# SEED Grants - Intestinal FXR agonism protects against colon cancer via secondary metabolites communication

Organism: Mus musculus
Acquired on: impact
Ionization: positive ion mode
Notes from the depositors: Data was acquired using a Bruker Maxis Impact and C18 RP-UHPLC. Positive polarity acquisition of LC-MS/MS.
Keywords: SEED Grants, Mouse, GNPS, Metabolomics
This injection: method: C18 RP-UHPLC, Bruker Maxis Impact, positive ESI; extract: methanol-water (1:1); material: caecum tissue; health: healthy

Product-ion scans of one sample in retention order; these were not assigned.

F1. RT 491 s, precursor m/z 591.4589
| m/z | rel. int. |
|---|---|
| 159.127 | 5 |
| 221.115 | 5 |
| 293.207 | 205 |
| 294.215 | 19 |
| 321.240 | 182 |
| 322.243 | 34 |
| 435.768 | 6 |
| 448.214 | 5 |
| 533.255 | 16 |
| 565.247 | 5 |
| 591.458 | 999 |

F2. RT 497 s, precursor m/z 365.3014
| m/z | rel. int. |
|---|---|
| 109.106 | 77 |
| 125.992 | 105 |
| 131.000 | 114 |
| 136.074 | 57 |
| 138.091 | 69 |
| 140.984 | 72 |
| 153.000 | 69 |
| 154.998 | 88 |
| 156.991 | 67 |
| 170.995 | 104 |
| 174.988 | 120 |
| 175.022 | 106 |
| 185.025 | 87 |
| 187.005 | 64 |
| 203.023 | 76 |
| 205.051 | 64 |
| 219.059 | 91 |
| 346.281 | 57 |
| 346.311 | 137 |
| 347.316 | 106 |
| 363.288 | 67 |
| 365.302 | 999 |

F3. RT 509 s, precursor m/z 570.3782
| m/z | rel. int. |
|---|---|
| 185.117 | 21 |
| 190.052 | 22 |
| 196.107 | 24 |
| 197.120 | 405 |
| 198.120 | 127 |
| 210.125 | 84 |
| 211.134 | 999 |
| 212.139 | 193 |
| 263.187 | 21 |
| 373.170 | 22 |
| 405.124 | 23 |
| 568.391 | 22 |
| 570.380 | 300 |

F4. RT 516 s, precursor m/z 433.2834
| m/z | rel. int. |
|---|---|
| 173.081 | 131 |
| 177.091 | 145 |
| 187.099 | 167 |
| 188.105 | 480 |
| 203.119 | 370 |
| 216.136 | 999 |
| 217.141 | 179 |
| 231.149 | 565 |
| 232.157 | 121 |
| 317.168 | 129 |
| 349.187 | 184 |
| 361.194 | 183 |
| 362.206 | 129 |
| 373.232 | 116 |
| 375.205 | 781 |
| 377.218 | 435 |
| 378.226 | 181 |
| 416.251 | 188 |
| 417.260 | 125 |
| 418.258 | 125 |
| 431.262 | 193 |
| 433.287 | 797 |

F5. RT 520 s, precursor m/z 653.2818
| m/z | rel. int. |
|---|---|
| 99.025 | 50 |
| 147.115 | 100 |
| 161.131 | 50 |
| 175.016 | 62 |
| 197.004 | 55 |
| 239.046 | 53 |
| 273.037 | 60 |
| 329.098 | 276 |
| 353.002 | 290 |
| 385.156 | 77 |
| 409.061 | 351 |
| 410.064 | 72 |
| 465.122 | 83 |
| 485.094 | 113 |
| 541.158 | 613 |
| 542.158 | 181 |
| 543.157 | 74 |
| 597.219 | 999 |
| 598.222 | 331 |
| 599.202 | 51 |
| 599.240 | 68 |
| 653.282 | 591 |

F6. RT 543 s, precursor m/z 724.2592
| m/z | rel. int. |
|---|---|
| 101.073 | 44 |
| 627.168 | 26 |
| 629.165 | 23 |
| 667.199 | 66 |
| 683.156 | 22 |
| 683.233 | 999 |
| 684.236 | 326 |
| 685.234 | 425 |
| 686.236 | 115 |

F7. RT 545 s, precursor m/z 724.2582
| m/z | rel. int. |
|---|---|
| 101.072 | 41 |
| 582.548 | 30 |
| 667.207 | 55 |
| 668.232 | 26 |
| 683.231 | 999 |
| 684.240 | 328 |
| 685.159 | 23 |
| 685.230 | 574 |
| 686.230 | 64 |
| 687.213 | 29 |
| 701.253 | 41 |

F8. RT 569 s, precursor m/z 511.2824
| m/z | rel. int. |
|---|---|
| 79.057 | 46 |
| 128.976 | 42 |
| 131.060 | 37 |
| 142.938 | 999 |
| 144.933 | 35 |
| 144.958 | 51 |
| 147.115 | 40 |
| 160.942 | 43 |
| 168.976 | 42 |
| 173.025 | 44 |
| 203.013 | 34 |
| 207.113 | 58 |
| 214.140 | 34 |
| 218.117 | 85 |
| 256.999 | 36 |
| 274.184 | 41 |
| 297.114 | 42 |
| 381.327 | 46 |
| 409.229 | 36 |

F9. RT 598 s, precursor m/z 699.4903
| m/z | rel. int. |
|---|---|
| 119.085 | 29 |
| 150.014 | 30 |
| 280.262 | 46 |
| 286.206 | 54 |
| 287.192 | 145 |
| 309.261 | 30 |
| 312.239 | 44 |
| 355.123 | 30 |
| 369.251 | 52 |
| 371.098 | 26 |
| 373.274 | 44 |
| 427.256 | 354 |
| 428.261 | 70 |
| 457.268 | 171 |
| 471.342 | 53 |
| 554.451 | 139 |
| 637.484 | 37 |
| 651.463 | 43 |
| 669.478 | 729 |
| 670.478 | 284 |
| 697.402 | 48 |
| 699.489 | 999 |

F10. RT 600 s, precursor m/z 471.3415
| m/z | rel. int. |
|---|---|
| 115.079 | 54 |
| 133.025 | 708 |
| 134.026 | 49 |
| 137.095 | 51 |
| 137.130 | 43 |
| 151.035 | 47 |
| 165.108 | 52 |
| 287.169 | 45 |
| 368.261 | 43 |
| 383.285 | 135 |
| 471.344 | 999 |

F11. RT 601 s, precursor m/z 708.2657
| m/z | rel. int. |
|---|---|
| 333.070 | 38 |
| 383.084 | 21 |
| 433.119 | 49 |
| 435.118 | 20 |
| 435.144 | 22 |
| 651.206 | 117 |
| 652.212 | 44 |
| 653.204 | 49 |
| 654.207 | 20 |
| 667.239 | 999 |
| 667.743 | 60 |
| 668.240 | 267 |
| 668.748 | 29 |
| 669.237 | 508 |
| 670.231 | 98 |
| 671.222 | 42 |
| 685.246 | 70 |
| 708.261 | 42 |

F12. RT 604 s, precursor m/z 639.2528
| m/z | rel. int. |
|---|---|
| 95.083 | 40 |
| 105.998 | 36 |
| 119.007 | 35 |
| 185.119 | 37 |
| 268.824 | 35 |
| 283.269 | 80 |
| 355.191 | 40 |
| 359.193 | 40 |
| 409.774 | 51 |
| 434.951 | 39 |
| 438.285 | 40 |
| 443.208 | 36 |
| 447.289 | 40 |
| 471.341 | 762 |
| 472.344 | 236 |
| 524.346 | 40 |
| 577.497 | 39 |
| 578.447 | 36 |
| 578.512 | 999 |
| 579.515 | 464 |
| 580.516 | 50 |
| 622.635 | 58 |

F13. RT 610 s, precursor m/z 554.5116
| m/z | rel. int. |
|---|---|
| 93.074 | 26 |
| 95.087 | 47 |
| 142.936 | 107 |
| 147.041 | 32 |
| 160.950 | 27 |
| 225.042 | 28 |
| 240.268 | 34 |
| 252.267 | 240 |
| 253.272 | 60 |
| 264.267 | 999 |
| 264.318 | 35 |
| 265.270 | 180 |
| 265.299 | 30 |
| 266.248 | 33 |
| 268.126 | 29 |
| 272.257 | 34 |
| 282.276 | 369 |
| 283.278 | 114 |
| 284.292 | 31 |
| 300.288 | 71 |
| 312.257 | 34 |
| 485.355 | 119 |

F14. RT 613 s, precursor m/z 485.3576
| m/z | rel. int. |
|---|---|
| 125.051 | 67 |
| 133.024 | 999 |
| 134.026 | 120 |
| 211.130 | 55 |
| 229.120 | 52 |
| 269.166 | 50 |
| 279.105 | 71 |
| 315.187 | 120 |
| 397.306 | 144 |
| 399.311 | 64 |
| 411.321 | 59 |
| 415.309 | 67 |
| 485.356 | 973 |

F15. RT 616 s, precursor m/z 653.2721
| m/z | rel. int. |
|---|---|
| 110.094 | 61 |
| 160.040 | 68 |
| 181.088 | 49 |
| 208.093 | 45 |
| 227.144 | 100 |
| 253.066 | 48 |
| 265.271 | 45 |
| 334.177 | 94 |
| 355.283 | 51 |
| 383.246 | 46 |
| 386.243 | 48 |
| 391.181 | 56 |
| 408.174 | 55 |
| 408.210 | 55 |
| 485.361 | 85 |
| 569.465 | 47 |
| 576.403 | 50 |
| 592.526 | 999 |
| 593.531 | 445 |
| 594.529 | 240 |
| 635.534 | 47 |
| 651.588 | 87 |

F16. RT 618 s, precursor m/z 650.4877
| m/z | rel. int. |
|---|---|
| 141.958 | 60 |
| 233.175 | 70 |
| 264.275 | 71 |
| 273.216 | 66 |
| 313.270 | 70 |
| 380.157 | 52 |
| 427.906 | 65 |
| 485.360 | 52 |
| 490.468 | 58 |
| 589.436 | 52 |
| 592.524 | 999 |
| 593.527 | 581 |
| 647.615 | 54 |

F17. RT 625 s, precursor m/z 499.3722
| m/z | rel. int. |
|---|---|
| 107.966 | 29 |
| 133.023 | 999 |
| 134.026 | 32 |
| 151.032 | 75 |
| 163.101 | 35 |
| 164.927 | 40 |
| 184.886 | 37 |
| 186.883 | 29 |
| 193.991 | 34 |
| 194.081 | 27 |
| 196.045 | 39 |
| 285.035 | 30 |
| 290.976 | 25 |
| 313.177 | 27 |
| 323.143 | 29 |
| 358.230 | 29 |
| 411.321 | 167 |
| 412.333 | 87 |
| 463.215 | 28 |
| 499.373 | 994 |

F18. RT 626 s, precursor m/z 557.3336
| m/z | rel. int. |
|---|---|
| 123.119 | 23 |
| 133.023 | 154 |
| 134.030 | 24 |
| 151.037 | 28 |
| 190.986 | 20 |
| 249.136 | 22 |
| 267.282 | 22 |
| 284.296 | 49 |
| 411.317 | 101 |
| 412.319 | 46 |
| 499.371 | 999 |
| 500.376 | 293 |
| 501.379 | 57 |
| 502.390 | 27 |
| 539.514 | 26 |

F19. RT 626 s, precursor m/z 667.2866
| m/z | rel. int. |
|---|---|
| 133.024 | 220 |
| 134.026 | 27 |
| 284.824 | 21 |
| 411.320 | 74 |
| 412.329 | 32 |
| 499.374 | 999 |
| 500.376 | 348 |
| 501.370 | 35 |
| 513.366 | 32 |
| 599.295 | 23 |
| 606.553 | 27 |

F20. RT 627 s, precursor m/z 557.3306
| m/z | rel. int. |
|---|---|
| 97.101 | 26 |
| 111.114 | 22 |
| 133.024 | 468 |
| 153.040 | 23 |
| 176.063 | 24 |
| 200.075 | 30 |
| 206.030 | 22 |
| 215.099 | 24 |
| 308.984 | 20 |
| 360.168 | 21 |
| 409.752 | 29 |
| 411.322 | 90 |
| 496.311 | 23 |
| 499.371 | 999 |
| 500.376 | 350 |
| 501.376 | 36 |
| 554.560 | 39 |
| 555.559 | 40 |

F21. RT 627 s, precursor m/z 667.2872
| m/z | rel. int. |
|---|---|
| 82.947 | 53 |
| 133.023 | 225 |
| 178.897 | 42 |
| 184.887 | 45 |
| 200.875 | 43 |
| 232.811 | 50 |
| 250.923 | 47 |
| 256.816 | 44 |
| 262.874 | 41 |
| 275.121 | 50 |
| 282.814 | 59 |
| 344.226 | 42 |
| 372.272 | 51 |
| 411.314 | 61 |
| 497.335 | 42 |
| 499.375 | 999 |
| 500.374 | 206 |
| 599.320 | 48 |
| 606.540 | 300 |
| 607.542 | 93 |
| 621.230 | 43 |
| 665.469 | 50 |

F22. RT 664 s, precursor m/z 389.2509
| m/z | rel. int. |
|---|---|
| 146.910 | 54 |
| 149.019 | 58 |
| 170.037 | 89 |
| 198.023 | 55 |
| 260.159 | 59 |
| 261.232 | 48 |
| 273.167 | 46 |
| 283.152 | 53 |
| 287.138 | 60 |
| 333.178 | 56 |
| 345.177 | 58 |
| 359.195 | 57 |
| 387.236 | 381 |
| 389.249 | 999 |

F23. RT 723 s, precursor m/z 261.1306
| m/z | rel. int. |
|---|---|
| 119.047 | 59 |
| 119.087 | 87 |
| 124.088 | 46 |
| 145.092 | 51 |
| 145.110 | 51 |
| 147.084 | 59 |
| 162.045 | 50 |
| 164.103 | 59 |
| 166.099 | 50 |
| 171.051 | 92 |
| 173.060 | 50 |
| 194.090 | 47 |
| 220.139 | 54 |
| 220.166 | 61 |
| 242.131 | 57 |
| 246.106 | 45 |
| 261.130 | 999 |

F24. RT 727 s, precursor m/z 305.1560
| m/z | rel. int. |
|---|---|
| 157.104 | 70 |
| 158.071 | 71 |
| 159.121 | 83 |
| 173.086 | 84 |
| 175.099 | 55 |
| 179.036 | 88 |
| 182.081 | 72 |
| 198.092 | 58 |
| 217.092 | 67 |
| 230.069 | 62 |
| 239.059 | 57 |
| 249.016 | 70 |
| 250.060 | 62 |
| 303.142 | 68 |
| 305.158 | 999 |

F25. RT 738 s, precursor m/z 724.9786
| m/z | rel. int. |
|---|---|
| 518.005 | 24 |
| 582.016 | 117 |
| 583.014 | 43 |
| 602.026 | 99 |
| 637.948 | 49 |
| 661.944 | 29 |
| 663.936 | 41 |
| 681.956 | 150 |
| 682.958 | 27 |
| 683.952 | 206 |
| 684.953 | 30 |
| 685.948 | 41 |
| 686.961 | 21 |
| 701.865 | 25 |
| 701.961 | 999 |
| 702.965 | 105 |
| 703.960 | 446 |
| 704.969 | 62 |
| 705.984 | 31 |
| 711.961 | 115 |
| 712.968 | 26 |
| 713.957 | 69 |

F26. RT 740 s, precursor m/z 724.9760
| m/z | rel. int. |
|---|---|
| 110.081 | 31 |
| 540.983 | 22 |
| 582.016 | 98 |
| 583.024 | 24 |
| 602.019 | 38 |
| 617.955 | 20 |
| 637.950 | 27 |
| 663.945 | 28 |
| 681.953 | 161 |
| 682.951 | 25 |
| 682.991 | 21 |
| 683.952 | 205 |
| 684.944 | 40 |
| 685.948 | 59 |
| 701.961 | 999 |
| 702.971 | 150 |
| 703.960 | 407 |
| 704.970 | 58 |
| 711.962 | 156 |
| 712.966 | 21 |
| 713.951 | 46 |
| 724.982 | 48 |

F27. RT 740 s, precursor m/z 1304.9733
| m/z | rel. int. |
|---|---|
| 681.949 | 21 |
| 683.946 | 178 |
| 685.951 | 68 |
| 701.961 | 999 |
| 702.964 | 160 |
| 703.960 | 371 |
| 704.956 | 61 |
| 711.957 | 95 |
| 712.954 | 23 |
| 713.952 | 43 |
| 1304.966 | 176 |

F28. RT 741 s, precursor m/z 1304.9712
| m/z | rel. int. |
|---|---|
| 622.025 | 28 |
| 683.950 | 133 |
| 684.952 | 30 |
| 685.953 | 47 |
| 701.960 | 999 |
| 702.966 | 126 |
| 703.960 | 402 |
| 704.959 | 24 |
| 711.960 | 74 |
| 713.950 | 26 |
| 1304.973 | 170 |
